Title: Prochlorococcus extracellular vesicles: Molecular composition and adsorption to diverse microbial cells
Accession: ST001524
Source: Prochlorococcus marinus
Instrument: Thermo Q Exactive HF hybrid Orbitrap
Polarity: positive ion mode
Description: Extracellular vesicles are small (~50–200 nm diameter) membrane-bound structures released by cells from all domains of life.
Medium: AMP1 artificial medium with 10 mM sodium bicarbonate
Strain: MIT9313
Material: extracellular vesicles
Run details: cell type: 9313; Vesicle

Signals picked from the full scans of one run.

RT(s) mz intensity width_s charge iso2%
2 103.076 4.6e5 5 - -
2 97.102 3.9e5 6 - -
2 299.079 3.7e5 5 - -
2 104.050 2.5e5 5 - -
2 167.055 2.0e5 5 - -
2 129.055 1.6e5 6 - -
2 117.070 1.4e5 6 - -
2 187.096 7.3e4 6 - -
2 131.049 7.2e4 6 - -
2 521.137 6.6e4 4 - -
2 215.164 6.3e4 6 - -
2 124.048 5.2e4 4 - -
2 126.063 3.8e4 5 - -
3 391.284 5.0e5 6 - -
3 113.096 5.0e5 6 - -
3 127.112 4.4e5 6 - -
3 169.122 4.2e5 6 - -
3 109.029 2.2e5 6 - -
3 129.127 2.1e5 6 - -
3 133.065 2.0e5 6 - -
3 159.011 1.5e5 6 - -
3 127.039 1.5e5 6 - -
3 105.034 1.2e5 6 - -
3 183.102 1.1e5 6 - -
3 165.164 7.2e4 4 - -
3 179.070 6.9e4 4 - -
3 126.100 6.8e4 6 - -
3 122.105 6.7e4 5 - -
3 165.055 4.8e4 4 - -
3 164.079 4.7e4 4 - -
3 185.081 4.1e4 5 - -
4 213.283 2.1e5 3 - -
4 107.071 2.0e5 6 - -
4 214.901 1.9e5 4 - -
4 131.070 1.3e5 6 - -
4 242.085 1.1e5 5 - -
4 119.049 7.2e4 5 - -
4 195.138 6.7e4 6 - -
4 142.000 5.8e4 4 - -
4 115.095 5.5e4 5 - -
4 253.180 5.1e4 5 - -
5 161.082 3.4e5 5 - -
5 154.061 2.2e5 8 - -
5 230.084 1.3e5 5 - -
5 159.026 1.1e5 5 - -
5 184.042 1.0e5 5 - -
5 113.035 7.8e4 5 - -
5 224.098 6.7e4 12 - -
5 199.096 5.5e4 5 - -
5 213.797 4.7e4 6 - -
6 102.055 5.2e5 3 - -
6 115.050 4.5e5 4 - -
6 102.092 4.4e5 8 - -
6 116.071 3.8e5 9 - -
6 81.045 3.5e5 7 - -
6 96.056 3.5e5 6 - -
6 156.077 3.1e5 6 - -
6 150.066 1.7e5 6 - -
6 128.071 1.6e5 5 - -
6 236.074 1.4e5 8 - -
7 128.082 5.3e5 4 - -
7 138.103 5.3e5 3 - -
7 117.066 4.9e5 6 - -
7 114.066 4.9e5 16 - -
7 139.087 4.9e5 3 - -
7 152.082 4.9e5 5 - -
7 140.118 4.7e5 3 - -
7 125.108 4.7e5 521 - -
7 144.113 4.7e5 4 - -
7 136.087 4.6e5 5 - -
7 100.051 4.4e5 5 - -
7 100.087 4.1e5 4 - -
7 143.081 4.1e5 4 - -
7 150.103 4.1e5 4 - -
7 129.066 3.9e5 5 - -
7 145.097 3.8e5 4 - -
7 89.071 3.8e5 4 - -
7 144.077 3.6e5 3 - -
7 156.113 3.6e5 4 - -
7 116.082 3.6e5 7 - -
7 166.097 3.4e5 6 - -
7 96.045 3.2e5 6 - -
7 157.097 3.1e5 3 - -
7 117.102 3.1e5 5 - -
7 163.098 3.0e5 6 - -
7 141.066 2.9e5 7 - -
7 170.129 2.8e5 3 - -
7 112.076 2.7e5 4 - -
7 110.060 2.7e5 12 - -
7 165.113 2.7e5 4 - -
7 181.108 2.6e5 5 - -
7 139.098 2.6e5 6 - -
7 170.092 2.5e5 5 - -
7 169.108 2.5e5 5 - -
7 153.102 2.3e5 3 - -
7 153.113 2.3e5 4 - -
7 108.056 2.3e5 7 - -
7 184.108 2.1e5 6 - -
7 155.081 2.1e5 4 - -
7 112.112 2.1e5 3 - -
